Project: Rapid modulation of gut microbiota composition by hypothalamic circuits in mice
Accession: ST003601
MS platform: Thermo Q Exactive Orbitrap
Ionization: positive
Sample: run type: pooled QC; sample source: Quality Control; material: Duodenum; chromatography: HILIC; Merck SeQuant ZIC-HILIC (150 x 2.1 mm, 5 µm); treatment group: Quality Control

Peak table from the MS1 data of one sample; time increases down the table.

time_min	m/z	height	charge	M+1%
4.31	496.326	1.6e5	1	32
4.31	144.065	1.6e5	-	-
4.31	240.195	1.3e5	-	-
4.31	215.139	1.3e5	-	-
4.31	162.128	1.1e5	-	-
4.31	229.118	1.1e5	-	-
4.31	261.108	1.0e5	-	-
4.31	387.187	1.0e5	-	-
4.31	208.170	9.2e4	-	-
4.31	513.353	9.1e4	-	-
4.31	247.129	7.6e4	-	-
4.31	788.543	7.4e4	1	44
4.31	204.149	6.4e4	-	-
4.31	254.211	5.9e4	-	-
4.31	359.192	5.4e4	-	-
4.31	330.300	5.2e4	-	-
4.31	81.064	5.0e4	-	-
4.31	141.066	4.0e4	-	-
4.31	131.081	3.6e4	-	-
4.31	170.096	3.5e4	-	-
4.31	238.144	3.4e4	-	-
4.31	214.180	3.4e4	-	-
4.31	165.102	3.4e4	-	-
4.31	400.321	3.3e4	-	-
4.31	245.186	2.8e4	-	-
4.31	61.028	2.7e4	-	-
4.36	74.096	1.0e6	-	-
4.36	269.101	6.3e5	-	-
4.36	444.383	5.3e5	1	30
4.36	83.058	5.1e5	-	-
4.36	60.045	3.8e5	-	-
4.36	792.575	2.9e5	1	42
4.36	155.107	2.5e5	-	-
4.36	414.336	2.1e5	1	27
4.36	66.034	1.8e5	-	-
4.36	442.367	1.5e5	1	46
4.36	67.025	1.4e5	-	-
4.36	794.588	1.4e5	-	-
4.36	332.298	8.6e4	-	-
4.36	573.356	8.5e4	-	-
4.36	432.384	8.1e4	-	-
4.36	244.129	6.7e4	-	-
4.36	343.197	5.1e4	-	-
4.36	386.362	4.3e4	-	-
4.36	188.092	2.8e4	-	-
4.36	187.123	2.8e4	-	-
4.42	166.072	1.9e5	-	-
4.42	312.130	1.6e5	-	-
4.42	121.040	1.1e5	-	-
4.48	178.134	1.2e6	1	10
4.48	404.142	1.1e6	-	-
4.48	766.559	6.9e5	1	38
4.48	764.544	3.3e5	1	31
4.48	372.347	3.2e5	-	-
4.48	373.207	1.9e5	-	-
4.48	119.034	1.8e5	-	-
4.48	361.171	1.5e5	-	-
4.48	284.294	9.0e4	-	-
4.48	868.457	7.7e4	-	-
4.48	197.092	6.8e4	-	-
4.48	282.119	6.0e4	-	-
4.48	749.530	4.3e4	-	-
4.53	137.039	1.1e6	-	-
4.53	137.002	8.6e5	-	-
4.53	137.088	8.1e5	-	-
4.53	650.322	4.3e5	1	39
4.53	885.571	4.0e5	1	44
4.53	137.036	4.0e5	-	-
4.53	60.081	3.4e5	-	-
4.53	342.300	2.5e5	-	-
4.53	272.160	2.5e5	-	-
4.53	64.016	2.3e5	-	-
4.53	636.342	2.2e5	-	-
4.53	174.103	1.9e5	-	-
4.53	883.555	1.5e5	1	48
4.53	160.062	1.3e5	-	-
4.53	290.134	9.7e4	-	-
4.53	324.289	7.9e4	-	-
4.53	577.518	5.5e4	-	-
4.53	268.140	5.0e4	-	-
4.53	440.351	4.8e4	-	-
4.53	184.133	4.8e4	-	-
4.53	345.177	4.7e4	-	-
4.53	125.107	4.5e4	-	-
4.53	326.305	3.7e4	-	-
4.53	788.374	3.7e4	-	-
4.53	97.063	3.4e4	-	-
4.53	75.055	3.1e4	-	-
4.58	178.072	1.3e6	-	-
4.58	102.091	6.4e5	-	-
4.58	154.072	5.9e5	-	-
4.58	274.081	5.0e5	-	-
4.58	159.028	4.1e5	-	-
4.58	250.104	2.2e5	-	-
4.58	175.002	1.8e5	-	-
4.58	79.990	1.8e5	-	-
4.58	182.103	1.2e5	-	-
4.58	158.100	1.0e5	-	-
4.58	163.123	9.8e4	-	-
4.58	634.325	8.2e4	-	-
4.58	401.239	6.8e4	-	-
4.58	671.219	6.0e4	-	-
4.58	238.133	5.9e4	-	-
4.58	92.037	5.0e4	-	-
4.58	184.096	4.0e4	-	-
4.58	97.040	3.6e4	-	-
4.58	117.102	3.6e4	-	-
4.64	652.337	7.5e5	1	33
4.64	160.170	7.3e5	-	-
4.64	84.057	6.3e5	-	-
4.64	137.090	5.5e5	-	-
4.64	480.354	4.0e5	-	-
4.64	430.367	2.2e5	1	40
4.64	110.020	1.7e5	-	-
4.64	131.162	1.6e5	-	-
4.64	300.289	1.3e5	-	-
4.64	347.135	7.1e4	-	-
4.64	236.201	6.7e4	-	-
4.64	195.149	4.7e4	-	-
4.64	232.118	4.6e4	-	-
4.64	176.113	4.3e4	-	-
4.69	72.081	7.5e5	-	-
4.69	88.039	7.4e5	-	-
4.69	104.071	5.6e5	-	-
4.69	316.211	5.1e5	1	15
4.69	272.100	5.0e5	-	-
4.69	150.128	3.3e5	-	-
4.69	387.223	2.2e5	-	-
4.69	190.134	1.3e5	-	-
4.69	95.063	5.8e4	-	-
4.69	432.209	5.0e4	-	-
4.69	167.090	4.7e4	-	-
4.69	83.068	4.6e4	-	-
4.69	513.267	4.0e4	-	-
4.69	397.245	3.4e4	-	-
4.74	182.154	6.0e5	1	13
4.74	183.092	3.3e5	-	-
4.74	272.185	1.8e5	-	-
4.74	173.107	1.7e5	-	-
4.74	150.077	1.4e5	-	-
4.74	115.123	1.2e5	-	-
4.74	138.128	1.2e5	-	-
4.74	428.352	7.9e4	-	-
4.74	330.300	6.9e4	-	-
4.74	331.095	6.5e4	-	-
4.74	258.206	4.4e4	-	-
4.74	144.175	4.2e4	-	-
4.74	149.041	3.9e4	-	-
4.74	185.092	2.8e4	-	-
4.80	446.399	5.7e5	1	31
4.80	369.213	1.2e5	-	-
4.80	211.069	9.3e4	-	-
4.80	200.107	9.1e4	-	-
4.80	267.097	7.1e4	-	-
4.80	161.092	2.4e4	-	-
4.85	130.050	1.4e6	1	5
4.85	100.076	1.3e6	-	-
4.85	146.980	1.3e6	-	-
4.85	160.133	7.4e5	1	11
4.85	88.076	4.6e5	-	-
4.85	172.060	4.1e5	-	-
4.85	60.081	2.9e5	-	-
4.85	340.125	2.1e5	-	-
4.85	182.985	1.6e5	-	-
4.85	171.076	1.5e5	-	-
4.85	151.123	1.5e5	-	-
4.85	84.044	1.2e5	-	-
4.85	334.160	9.2e4	-	-
4.85	273.123	7.9e4	-	-
4.85	117.074	7.5e4	-	-
4.85	589.352	7.4e4	-	-
4.85	676.365	7.0e4	-	-
4.85	149.042	6.1e4	-	-
4.85	148.049	5.9e4	-	-
4.85	302.171	5.7e4	-	-
4.85	258.145	5.5e4	-	-
4.85	199.144	5.4e4	-	-
4.85	182.081	4.7e4	-	-
4.85	661.318	4.6e4	-	-
4.85	419.213	4.5e4	-	-
4.85	153.066	4.1e4	-	-
4.85	691.509	4.1e4	-	-
4.85	293.150	4.1e4	-	-
4.85	389.183	4.0e4	-	-
4.85	158.081	3.9e4	-	-
4.85	502.498	3.8e4	-	-
4.85	526.264	3.8e4	-	-
4.85	208.133	3.8e4	-	-
4.85	203.139	3.6e4	-	-
4.85	150.047	3.4e4	-	-
4.85	744.553	3.4e4	-	-
4.85	251.185	3.2e4	-	-
4.85	332.145	2.8e4	-	-
4.91	90.055	1.2e6	-	-
4.91	74.096	1.1e6	-	-
4.91	220.100	5.8e5	1	12
4.91	247.129	3.9e5	-	-
4.91	229.118	3.7e5	-	-
4.91	168.065	2.5e5	-	-
4.91	390.321	2.0e5	1	18
4.91	259.201	1.9e5	-	-
4.91	141.113	1.5e5	-	-
4.91	371.228	1.1e5	-	-
4.91	498.324	1.0e5	-	-
4.91	740.520	9.5e4	1	39
4.91	150.055	8.1e4	-	-
4.91	130.061	7.7e4	-	-
4.91	166.065	7.4e4	-	-
4.91	218.211	7.0e4	-	-
4.91	430.229	6.6e4	-	-
4.91	503.246	6.4e4	-	-
4.91	742.537	6.3e4	-	-
4.91	224.107	6.0e4	-	-
4.91	170.081	5.8e4	-	-
4.91	163.062	5.8e4	-	-
4.91	428.250	5.6e4	-	-
4.91	184.060	5.1e4	-	-
4.91	76.076	5.0e4	-	-
4.91	543.314	4.9e4	-	-
4.91	168.138	4.5e4	-	-
4.91	520.332	3.8e4	-	-
4.91	209.138	3.6e4	-	-
4.91	164.054	3.1e4	-	-
4.91	112.076	3.0e4	-	-
4.91	134.071	3.0e4	-	-
4.96	206.084	1.2e6	1	9
4.96	180.102	1.1e6	1	11
4.96	310.165	8.2e5	1	15
4.96	358.331	4.1e5	1	29
4.96	120.081	2.4e5	-	-
4.96	210.092	1.2e5	-	-
4.96	274.139	8.2e4	-	-
4.96	409.244	7.0e4	-	-
4.96	291.101	6.3e4	-	-
4.96	148.036	5.8e4	-	-
4.96	115.063	5.6e4	-	-
4.96	470.260	5.3e4	-	-
4.96	444.245	4.7e4	-	-
4.96	158.154	3.7e4	-	-
4.96	132.011	3.7e4	-	-
4.96	369.351	2.9e4	-	-
4.96	89.043	2.6e4	-	-
5.02	484.436	5.3e5	-	-
5.02	512.467	4.0e5	-	-
5.02	514.283	2.7e5	1	32
5.02	432.383	2.0e5	1	28
5.02	156.138	1.7e5	-	-
5.02	333.217	1.5e5	1	24
5.02	136.112	1.3e5	-	-
5.02	208.064	1.0e5	-	-
5.02	306.279	7.8e4	-	-
5.02	716.522	7.3e4	-	-
5.02	192.138	6.1e4	-	-
5.02	466.316	5.2e4	-	-
5.02	145.108	5.2e4	-	-
5.02	189.102	4.5e4	-	-
5.02	152.082	4.4e4	-	-
5.02	140.107	4.4e4	-	-
5.02	223.144	4.1e4	-	-
5.02	156.102	3.6e4	-	-
5.02	166.097	3.1e4	-	-
5.07	482.420	4.2e5	-	-
5.07	480.404	1.8e5	-	-
5.07	293.113	1.7e5	-	-
5.07	541.196	9.7e4	-	-
5.07	794.420	6.1e4	-	-
5.07	144.138	5.4e4	-	-
5.07	558.222	4.7e4	-	-
5.07	588.373	3.9e4	-	-
5.13	456.405	1.5e6	1	27
5.13	194.154	9.8e5	1	13
5.13	245.077	4.8e5	-	-
5.13	214.180	3.8e5	-	-
5.13	138.091	3.5e5	-	-
5.13	113.034	3.1e5	-	-
5.13	166.123	2.8e5	-	-
5.13	777.395	1.7e5	1	45
5.13	203.178	1.2e5	-	-
5.13	153.034	8.8e4	-	-
5.13	126.128	3.3e4	-	-
5.18	450.358	1.2e6	1	28
5.18	342.263	9.8e5	1	20
5.18	446.326	8.3e5	1	32
5.18	414.321	5.7e5	-	-
5.18	685.358	5.3e5	1	40
5.18	146.154	4.8e5	-	-
5.18	316.211	3.0e5	-	-
5.18	176.118	2.9e5	-	-
5.18	139.061	2.7e5	-	-
5.18	83.081	2.3e5	-	-
5.18	668.332	2.3e5	1	44
5.18	180.138	2.1e5	-	-
5.18	154.038	2.0e5	-	-
5.18	440.373	1.9e5	-	-
5.18	243.170	1.5e5	-	-
5.18	110.035	1.2e5	-	-
5.18	236.164	8.8e4	-	-
5.18	300.326	7.2e4	-	-
5.18	135.079	4.0e4	-	-
5.18	210.149	2.8e4	-	-
5.24	74.096	9.6e5	-	-
5.24	84.057	7.2e5	-	-
5.24	412.342	6.8e5	-	-
5.24	85.028	6.8e5	-	-
5.24	286.310	6.6e5	1	28
5.24	185.107	6.5e5	-	-
5.24	85.026	2.8e5	-	-
5.24	190.107	1.9e5	-	-
5.24	257.113	1.5e5	-	-
5.24	267.172	6.3e4	-	-
5.24	222.135	5.2e4	-	-
5.24	112.087	4.5e4	-	-
5.24	67.053	3.9e4	-	-
5.24	117.102	3.9e4	-	-
5.24	199.180	3.9e4	-	-
5.29	102.091	9.2e5	-	-
5.29	410.289	6.3e5	-	-
5.29	420.310	4.8e5	-	-
5.29	384.311	3.4e5	1	37
5.29	67.042	3.4e5	-	-
5.29	100.084	2.7e5	-	-
5.29	277.154	2.1e5	-	-
5.29	105.042	2.1e5	-	-
5.29	164.107	1.5e5	-	-
5.29	434.203	1.4e5	-	-
5.29	130.109	1.1e5	-	-
5.29	410.327	1.0e5	-	-
5.29	210.124	9.7e4	-	-
5.29	131.081	6.4e4	-	-
5.29	181.133	5.3e4	-	-
5.29	226.165	5.1e4	-	-
5.29	180.088	3.7e4	-	-
5.29	175.108	3.6e4	-	-
5.29	181.097	3.0e4	-	-
5.29	242.150	2.8e4	-	-
5.35	392.279	5.1e5	1	27
5.35	196.170	4.3e5	1	13
5.35	98.060	3.3e5	-	-
5.35	81.042	1.2e5	-	-
5.35	137.107	1.1e5	-	-
5.35	239.118	9.1e4	-	-
5.35	272.294	8.8e4	-	-
5.35	284.295	8.1e4	-	-
5.40	137.046	1.2e6	-	-
5.40	470.347	7.5e5	1	26
5.40	124.112	7.1e5	1	8
5.40	72.081	6.3e5	-	-
5.40	390.321	1.5e5	-	-
5.40	663.334	1.3e5	1	34
5.40	384.274	9.5e4	-	-
5.40	149.107	7.4e4	-	-
5.40	165.102	6.2e4	-	-
5.40	175.071	4.8e4	-	-
5.40	210.092	4.6e4	-	-
5.40	202.180	4.0e4	-	-
5.40	326.305	3.7e4	-	-
5.40	148.037	3.4e4	-	-
5.40	716.522	2.6e4	-	-
5.46	84.081	1.5e6	-	-
5.46	180.102	1.2e6	1	12
5.46	200.164	7.8e5	1	12
5.46	356.279	7.0e5	1	21
5.46	358.295	6.8e5	1	23
5.46	366.264	4.5e5	1	20
5.46	444.332	4.1e5	-	-
5.46	170.117	3.4e5	-	-
5.46	240.196	2.6e5	-	-
5.46	156.059	1.5e5	-	-
5.46	125.107	7.2e4	-	-
5.46	178.123	5.4e4	-	-
5.46	128.143	5.1e4	-	-
5.46	570.324	4.9e4	-	-
5.46	345.130	4.4e4	-	-
5.46	470.260	3.6e4	-	-
5.46	158.092	2.7e4	-	-
5.51	342.264	1.5e6	1	21
5.51	82.048	5.7e5	1	9
5.51	104.071	5.0e5	-	-
5.51	442.316	2.1e5	1	18
5.51	224.128	1.6e5	-	-
5.51	328.248	8.8e4	-	-
5.51	430.316	7.9e4	-	-
5.51	354.263	6.2e4	-	-
5.51	216.196	4.1e4	-	-
5.51	538.280	3.2e4	-	-
5.51	463.269	3.0e4	-	-
5.51	184.108	2.9e4	-	-
5.57	245.186	5.8e5	-	-
5.57	154.123	2.5e5	-	-
5.57	204.113	1.4e5	-	-
5.57	142.086	1.0e5	-	-
5.57	159.124	9.0e4	-	-
5.57	220.100	4.6e4	-	-
5.57	105.953	4.2e4	-	-
5.62	480.277	9.6e5	1	31
5.62	498.288	7.1e5	1	32
5.62	162.102	5.0e5	-	-
5.62	114.091	2.9e5	-	-
5.62	536.324	2.4e5	1	21
5.62	382.258	2.4e5	1	20
